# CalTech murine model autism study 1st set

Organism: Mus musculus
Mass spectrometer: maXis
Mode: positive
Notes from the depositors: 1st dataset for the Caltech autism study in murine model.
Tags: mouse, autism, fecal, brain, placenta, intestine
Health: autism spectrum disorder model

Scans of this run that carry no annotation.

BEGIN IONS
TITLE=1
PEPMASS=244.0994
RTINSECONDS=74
120.0817 87
149.0575 15
151.1070 5
166.0871 100
173.0103 7
173.9769 13
184.9757 12
196.9956 10
214.9331 16
216.9213 10
236.0395 10
END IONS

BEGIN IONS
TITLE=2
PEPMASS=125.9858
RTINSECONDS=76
83.0514 5
84.9581 100
99.0073 11
102.9683 24
106.9894 4
125.9850 4
END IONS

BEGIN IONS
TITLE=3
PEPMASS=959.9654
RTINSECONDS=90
225.0060 4
489.9189 5
522.8966 3
645.4208 4
657.4305 4
664.8755 9
696.9719 4
740.7283 5
746.9341 3
775.7917 9
793.8719 5
805.5512 6
922.0028 7
923.0165 5
955.5275 4
956.6308 4
958.0016 5
959.9617 100
END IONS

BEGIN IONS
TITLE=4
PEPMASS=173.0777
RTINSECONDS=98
84.9595 10
91.0533 6
95.0863 5
102.9947 5
123.0232 4
126.9713 4
131.9261 4
131.9840 4
144.9791 4
149.0192 9
150.0149 16
162.0110 12
167.0141 7
173.0778 100
END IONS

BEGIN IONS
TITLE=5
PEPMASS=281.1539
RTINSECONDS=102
86.0947 11
112.0277 11
116.0820 12
122.9239 11
128.0980 8
130.0889 9
130.8882 11
131.1038 11
142.0483 17
149.0050 12
150.0776 7
155.1175 10
159.0706 21
164.9979 10
166.0984 11
167.9781 6
173.1249 100
175.1189 16
177.0075 7
187.1057 8
193.9630 10
201.1287 9
202.1358 7
202.8732 11
207.0529 9
208.0461 9
229.1344 14
230.1122 7
234.0627 11
239.0407 6
246.1606 12
254.9528 10
259.1240 11
263.9148 11
275.1043 13
END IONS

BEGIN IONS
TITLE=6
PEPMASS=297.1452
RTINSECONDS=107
125.0459 6
126.0573 6
126.0883 8
172.1346 5
192.1024 12
193.1049 6
194.1179 7
198.9789 6
202.8724 10
204.0499 7
207.0511 6
210.1098 11
220.1201 6
221.1933 12
246.9758 6
254.1263 6
254.9104 6
255.0229 9
255.1262 5
269.8647 4
279.1327 6
297.1442 100
END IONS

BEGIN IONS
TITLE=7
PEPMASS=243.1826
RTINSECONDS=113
86.1020 6
102.0909 10
122.9271 4
123.1028 5
135.9667 3
150.1276 4
151.1517 5
159.9664 5
177.9771 4
184.0957 4
184.1740 4
185.1218 5
188.9347 3
197.9994 5
206.0246 5
215.1079 4
223.0560 6
227.0296 6
243.1826 100
END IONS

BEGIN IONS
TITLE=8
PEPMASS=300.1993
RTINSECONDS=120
85.0647 4
115.0387 4
123.1147 5
124.1153 2
126.0569 4
130.0620 8
131.0698 4
135.0973 2
143.0945 21
156.1041 4
159.0638 8
165.1050 4
188.0470 3
189.1191 3
193.1375 33
199.0282 3
202.1039 7
209.0397 2
216.1208 25
218.1252 3
227.1389 4
235.8925 2
240.7478 3
245.1521 6
246.1530 2
250.1562 27
256.1126 3
272.1694 7
272.9453 3
276.9748 4
278.0996 4
280.1244 5
281.2540 3
283.1133 2
284.1888 4
300.1988 100
END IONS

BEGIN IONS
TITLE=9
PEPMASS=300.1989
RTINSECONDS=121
102.0899 18
114.0595 4
123.1181 11
126.0519 3
130.0639 7
143.0892 7
145.0499 4
156.1059 3
158.0607 3
158.1414 3
159.0646 3
159.0986 4
164.0401 3
168.0287 3
170.0620 8
176.0917 4
182.9737 3
188.0739 7
193.1362 26
194.1406 3
202.1055 11
206.1461 3
207.1129 3
211.8927 3
216.1221 14
217.0613 3
230.1370 3
242.1372 3
245.1459 6
250.1543 7
253.0531 3
261.1668 3
271.0734 5
271.9624 5
288.0642 4
300.1978 100
END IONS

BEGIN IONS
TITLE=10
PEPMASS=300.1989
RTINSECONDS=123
80.0560 5
84.0752 6
96.0884 12
102.0930 14
103.0912 6
123.1139 10
124.1197 7
128.1035 4
144.0644 7
145.0462 5
156.1035 4
159.0551 4
170.0623 6
177.9934 7
185.1233 5
189.1206 7
193.1395 94
194.0697 5
199.0236 5
201.0545 6
202.1060 35
203.1157 10
207.0114 6
216.1221 10
226.9608 11
227.1410 5
229.0064 8
234.1735 7
242.1279 4
249.1015 11
252.9494 5
257.9881 7
286.1053 5
291.0352 5
295.9122 7
300.1971 100
END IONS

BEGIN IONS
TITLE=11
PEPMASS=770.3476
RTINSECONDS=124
84.0436 12
118.0892 21
127.0513 15
129.1036 17
130.1043 12
148.0628 13
175.1100 28
189.0855 43
206.9405 11
252.1302 12
274.1035 13
290.1488 18
328.1165 20
342.2426 14
343.1602 11
400.1850 13
412.8755 19
415.1566 12
425.1699 12
486.4912 11
502.0978 12
502.2911 11
505.2133 24
514.9747 19
519.2265 13
549.2361 12
576.4460 14
589.2434 12
618.2521 17
619.6552 15
631.6609 17
646.2711 18
718.3081 15
732.7818 15
767.8162 18
770.3449 100
END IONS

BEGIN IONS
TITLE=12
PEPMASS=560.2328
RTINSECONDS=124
102.0569 10
126.0526 10
128.0671 12
129.0515 14
129.1025 11
167.0433 11
171.0778 34
172.9962 12
175.1059 11
183.1198 13
189.0741 25
217.0711 10
242.0375 12
271.0859 11
310.8926 10
337.1096 11
343.1424 10
383.1643 11
406.1442 10
444.6569 10
445.1782 12
455.1914 12
461.9747 16
471.1916 14
471.6736 11
492.9154 11
497.2113 16
507.5014 10
519.1982 11
521.8824 10
528.4991 19
528.6678 15
531.8486 15
548.9922 11
554.8876 12
560.2270 100
END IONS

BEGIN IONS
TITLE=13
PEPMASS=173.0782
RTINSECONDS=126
81.0703 3
86.0944 3
88.0097 2
128.1082 19
130.0486 2
132.1004 16
132.1678 4
146.0582 2
149.0502 3
149.9422 3
150.0129 4
156.1004 7
160.0669 2
161.0366 3
161.0614 3
164.0958 4
173.0782 100
END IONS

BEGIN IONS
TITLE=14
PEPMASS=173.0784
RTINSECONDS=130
76.0230 2
76.0402 4
97.0667 2
99.0792 4
109.0991 2
130.0051 2
130.9791 2
131.9276 2
131.9729 3
133.9231 3
140.0346 2
143.0375 2
149.9221 2
149.9409 7
150.0107 11
150.9321 2
153.9615 1
154.0955 2
155.1036 6
156.1037 2
173.0775 100
END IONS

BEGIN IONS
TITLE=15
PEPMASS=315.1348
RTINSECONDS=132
78.0377 11
106.0660 17
130.0653 17
130.1249 14
132.0421 11
132.0772 15
138.0847 11
146.0570 31
146.9959 14
152.0669 17
158.0618 23
158.0829 11
159.0880 21
160.0573 17
160.0741 13
171.0852 14
175.0928 17
179.0998 14
189.0742 11
193.9955 13
202.0139 10
204.9722 10
206.9716 14
207.1530 16
211.1181 12
222.8988 18
230.9614 13
245.0446 11
254.1210 14
255.1102 13
263.0582 13
269.0974 11
292.9518 11
306.9729 12
312.9748 13
315.1359 100
END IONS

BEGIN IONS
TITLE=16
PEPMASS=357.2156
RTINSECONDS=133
84.0825 5
95.0883 7
112.9883 5
114.0532 5
123.1127 14
133.0836 5
140.1413 5
143.0938 36
144.0658 5
145.0471 9
159.0674 20
195.0408 5
202.1078 35
207.0486 5
216.1229 33
228.0851 6
228.1163 7
230.9626 5
233.0072 8
250.1550 54
251.1576 9
261.1325 9
263.1707 8
279.0986 4
281.0545 5
300.0327 6
303.1092 5
305.9893 8
322.0320 9
324.2188 10
325.2164 5
327.2296 5
353.2276 6
355.2465 7
357.2160 100
END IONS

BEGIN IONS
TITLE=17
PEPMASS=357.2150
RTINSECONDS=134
84.0824 9
89.0578 7
99.0457 7
102.0891 9
105.0302 9
115.0406 7
123.1153 30
125.0611 6
128.1060 8
134.8587 10
137.9384 7
143.0908 18
144.1005 8
145.0477 9
162.0690 7
176.0892 11
184.0732 6
186.1088 6
192.1035 8
196.9850 6
201.1009 6
202.1081 27
208.0253 7
216.1225 35
218.1337 8
222.1376 9
230.0020 6
250.1545 47
271.0193 8
281.0085 8
285.6878 8
308.8731 10
346.8696 6
355.1234 7
355.2442 22
357.2112 100
END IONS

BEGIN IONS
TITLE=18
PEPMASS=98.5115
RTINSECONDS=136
77.9995 22
87.0009 20
88.0234 40
96.0085 100
END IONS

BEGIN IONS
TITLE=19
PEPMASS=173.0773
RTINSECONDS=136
84.9550 2
116.9939 6
122.0156 5
131.9300 5
149.9370 4
150.0120 29
170.0674 6
173.0766 100
END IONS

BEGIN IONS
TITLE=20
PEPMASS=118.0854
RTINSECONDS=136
90.8960 13
118.0864 100
END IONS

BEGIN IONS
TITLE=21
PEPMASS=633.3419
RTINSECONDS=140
95.0485 4
111.0398 4
133.0879 5
137.0654 3
155.0745 3
173.0843 3
233.0761 3
243.1173 4
252.1225 4
265.1324 3
287.1563 3
327.1293 3
352.0179 3
365.1140 3
383.2663 3
391.2255 3
408.9787 2
415.2283 3
429.8552 4
437.2297 5
442.8264 3
455.9852 2
481.2664 3
552.0112 3
554.2766 3
580.2821 3
608.8381 3
622.3553 8
622.8456 6
625.2651 3
629.8364 3
630.3277 19
630.8248 11
631.3375 9
631.3821 3
633.3411 100
END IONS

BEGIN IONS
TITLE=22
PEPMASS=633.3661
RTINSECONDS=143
87.0403 26
89.0578 100
133.0856 74
133.1298 19
137.0609 18
166.0897 20
177.1145 21
195.1228 46
199.0767 17
221.1325 26
239.1521 48
240.1591 19
261.1312 31
283.1731 32
285.0666 17
287.1458 39
375.2007 21
380.1520 21
455.9682 21
463.2509 22
474.9606 18
485.2755 19
511.7175 23
536.3206 23
547.2823 22
558.3275 32
589.1878 21
607.1037 23
611.3427 40
617.9929 26
622.3686 21
622.8467 64
630.3372 68
630.8474 96
631.3057 26
631.8569 46
END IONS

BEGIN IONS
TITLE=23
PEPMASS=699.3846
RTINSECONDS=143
89.0585 9
133.0839 8
136.0748 2
177.1176 3
221.1392 3
258.1086 2
261.1355 2
265.1643 2
283.1705 2
305.1593 3
393.2160 2
437.2338 3
438.2669 2
448.2835 2
481.2654 3
555.0149 2
569.3054 2
644.8577 2
652.3507 2
678.3954 2
687.9643 2
688.3956 6
688.8048 2
688.8889 11
689.3884 3
689.9088 3
696.2781 2
696.3748 20
696.7393 2
696.8730 24
697.3738 15
697.8727 11
699.3778 100
END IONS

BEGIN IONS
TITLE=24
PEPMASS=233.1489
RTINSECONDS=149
84.0789 8
98.0966 6
130.0854 34
131.0860 9
137.0156 11
146.9461 8
151.9839 8
160.9971 6
172.1326 9
173.1234 7
188.9987 5
192.9732 4
206.0525 7
208.8593 6
208.9592 4
210.9606 8
211.9329 8
214.0925 10
216.0515 8
219.0810 8
233.1461 100
END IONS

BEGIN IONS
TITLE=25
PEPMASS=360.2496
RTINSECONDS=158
90.0570 24
112.0736 74
114.0594 21
121.0999 17
125.0708 22
127.0817 30
128.0692 34
142.0834 21
151.0936 16
159.9889 24
171.0760 53
176.0308 18
187.1022 18
193.1116 17
198.0573 18
212.9905 22
213.0868 24
217.2339 17
219.0835 23
219.1644 34
231.1015 62
233.0510 17
241.1300 33
247.1269 21
248.0546 29
257.1597 17
269.0220 26
272.8530 22
298.1074 50
299.2346 20
301.0590 17
302.1088 24
333.1564 20
341.2082 26
343.2210 100
357.2355 17
END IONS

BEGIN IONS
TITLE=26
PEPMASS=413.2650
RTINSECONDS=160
142.0840 42
143.0889 4
144.0416 4
144.0652 4
154.0855 5
161.9882 4
188.0738 3
195.9677 3
200.0936 3
216.0164 3
226.0203 3
241.0897 3
241.1171 5
245.8141 3
254.2109 100
255.2176 14
293.2100 3
310.1590 11
311.1696 7
312.9000 4
320.9784 6
323.0618 3
323.1469 4
332.2654 4
348.6889 6
351.2620 5
354.0686 5
354.1271 6
355.1351 3
366.0973 4
369.1366 4
373.1281 4
408.1804 4
411.1666 6
411.2212 7
413.2639 96
END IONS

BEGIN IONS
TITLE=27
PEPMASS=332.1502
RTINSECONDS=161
84.0452 1
97.0508 1
114.0553 1
130.0493 4
142.0519 7
143.0528 1
148.0079 1
156.0632 3
159.0772 2
160.0032 28
160.0598 1
161.0027 1
162.0000 1
171.0163 1
173.0909 1
174.0752 2
177.0072 1
183.0719 1
184.0596 9
189.2401 1
202.0145 3
202.0741 4
218.1560 1
220.0254 13
220.0825 1
221.0345 2
225.0373 1
227.1992 1
230.0485 1
272.7552 1
285.2100 1
295.2242 1
308.2138 1
314.0858 1
314.2025 1
332.1501 100
END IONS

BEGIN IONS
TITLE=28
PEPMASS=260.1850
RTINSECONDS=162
88.0385 33
97.9920 8
102.0592 7
111.0421 5
130.0526 4
131.0069 6
135.0012 6
148.0600 88
149.0135 15
154.0976 5
167.0168 3
183.1015 5
185.0402 4
185.9902 4
193.9798 5
200.1026 5
213.9886 12
223.0227 7
223.0501 32
224.1093 5
226.0175 5
227.9626 5
241.0661 9
252.9131 3
260.1876 100
END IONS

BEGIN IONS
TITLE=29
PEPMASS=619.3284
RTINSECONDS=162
133.0857 3
138.0212 32
139.0239 6
140.0170 7
160.0074 4
180.0348 3
198.0405 56
200.0445 3
211.9902 3
212.0974 4
235.1188 3
245.9381 3
254.9290 3
304.2085 5
306.2159 3
308.2288 3
310.0964 5
310.1677 100
311.1725 15
312.1636 6
332.1490 3
355.1393 3
372.2129 3
413.9766 3
443.9316 3
467.1752 4
474.9635 3
511.6954 4
526.1099 3
526.1837 3
533.1743 3
534.6576 4
580.7045 4
581.3081 5
616.8461 3
619.3359 19
END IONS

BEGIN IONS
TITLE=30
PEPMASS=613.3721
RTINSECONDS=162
89.0580 3
118.0602 3
132.0634 3
146.0827 3
169.0169 3
175.9676 3
192.0864 10
193.0885 4
211.1306 4
241.0659 4
258.2035 8
260.1001 3
262.0928 3
272.0213 4
286.0033 3
286.2018 3
287.2004 3
292.1420 5
299.9633 4
302.2308 10
304.1636 9
304.2104 100
305.1643 3
305.2144 10
310.1779 9
350.0376 3
354.1038 3
360.7641 3
377.4604 3
410.9010 3
461.1788 3
462.1784 4
500.2125 3
525.0302 3
535.1833 3
589.5148 3
END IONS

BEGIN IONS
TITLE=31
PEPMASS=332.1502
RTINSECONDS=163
130.0464 2
141.9297 2
142.0510 5
149.0117 1
153.1264 1
157.1024 1
158.0063 1
158.0771 1
160.0036 30
161.0032 3
162.0021 1
168.0300 2
175.0246 2
177.8669 1
184.0590 5
184.9568 1
185.0680 2
202.0123 2
220.0259 18
222.0201 2
227.1986 2
228.0808 2
233.9842 1
252.9081 1
254.0011 1
268.1930 2
270.1986 1
276.0023 1
293.1589 1
307.2142 2
308.0815 2
308.9023 1
314.0867 1
315.0757 2
316.9126 2
332.1491 100
END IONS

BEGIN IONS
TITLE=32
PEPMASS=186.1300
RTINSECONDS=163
75.0261 10
83.0815 14
93.0356 15
111.0373 11
114.0316 18
127.0914 36
128.0703 10
145.1046 22
147.0797 12
148.0124 13
152.9501 9
154.0469 10
159.1013 14
161.0958 9
162.0047 12
163.1136 100
164.0967 11
164.1085 14
164.9852 9
167.0223 32
179.0998 19
181.1232 51
181.9538 9
182.1250 8
186.1270 32
END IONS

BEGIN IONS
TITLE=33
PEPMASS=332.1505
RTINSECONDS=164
80.9439 6
89.0277 4
122.0179 5
130.0504 4
142.0504 7
146.9061 5
147.1175 4
149.0577 8
155.0236 5
159.0761 8
160.0029 48
166.9105 4
185.0690 7
193.9780 4
202.0771 9
209.0503 4
209.1050 5
220.0202 15
220.0745 4
227.2007 6
235.9664 4
240.1124 6
254.9859 5
260.0111 5
260.9181 3
268.2195 5
275.1373 7
282.9648 4
284.1743 4
295.1179 4
303.1196 4
307.2187 7
308.2195 5
310.7151 4
312.1822 4
332.1519 100
END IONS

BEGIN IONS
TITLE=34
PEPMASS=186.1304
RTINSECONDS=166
76.0254 9
84.9630 8
89.0419 4
98.9837 5
99.0675 5
111.9656 5
118.9531 4
127.0930 26
128.0694 9
133.0587 8
143.9588 7
145.1022 13
159.0063 4
161.1005 8
163.1151 100
163.2113 6
164.0530 8
164.1161 12
173.0490 9
174.0587 8
181.0238 3
181.1260 28
186.1311 42
END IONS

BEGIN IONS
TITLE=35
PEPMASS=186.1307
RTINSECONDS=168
75.0254 8
79.0199 11
99.0616 7
117.0446 5
127.0941 21
130.9214 5
138.9818 7
142.0797 6
145.1048 8
159.0097 7
161.9724 12
163.1159 100
163.9276 10
164.0624 13
164.1196 20
168.1027 8
169.1221 7
170.8100 4
176.9778 10
181.1245 60
181.9471 9
182.1300 6
186.1316 65
END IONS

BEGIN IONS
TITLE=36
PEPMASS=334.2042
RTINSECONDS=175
88.0390 11
116.0529 2
121.0620 3
128.0688 13
129.0574 2
129.0732 2
132.9841 2
133.0016 2
133.0307 11
134.0208 2
162.0583 15
163.0630 2
169.0520 2
175.1129 2
176.0714 29
177.0177 2
177.0750 2
178.0916 2
193.1233 2
193.9929 2
204.0662 3
222.0769 16
223.0796 2
230.0473 2
240.2001 2
247.0853 2
251.1773 2
256.8785 2
269.1848 2
285.0241 2
288.1935 5
291.0341 2
302.1061 3
316.1000 2
332.0890 2
334.2050 100
END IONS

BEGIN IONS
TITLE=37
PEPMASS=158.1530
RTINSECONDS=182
79.0209 9
88.9658 6
91.0536 11
102.0898 12
112.0634 10
145.1685 11
155.0684 7
158.1517 100
END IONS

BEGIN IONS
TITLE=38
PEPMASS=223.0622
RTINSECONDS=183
116.9956 19
120.9854 15
149.0945 17
155.9724 39
164.1432 27
182.9498 21
191.0040 19
192.0023 19
192.9912 23
193.9839 14
199.9904 13
200.9769 26
205.0831 27
207.0355 21
209.0013 16
209.9361 25
210.0092 17
216.9682 12
217.0780 13
223.0642 100
END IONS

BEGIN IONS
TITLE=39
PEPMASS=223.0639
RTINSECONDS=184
159.9773 11
182.9792 21
192.0052 16
193.0430 19
194.0782 11
203.8823 20
207.0384 8
215.0187 10
223.0678 100
END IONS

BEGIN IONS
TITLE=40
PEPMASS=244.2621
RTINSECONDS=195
127.9636 100
130.9996 69
162.9715 69
166.1002 46
184.9748 54
187.0381 60
190.9645 49
196.9249 34
198.9872 69
209.0217 51
217.1727 71
219.0120 69
225.1696 69
226.0853 80
END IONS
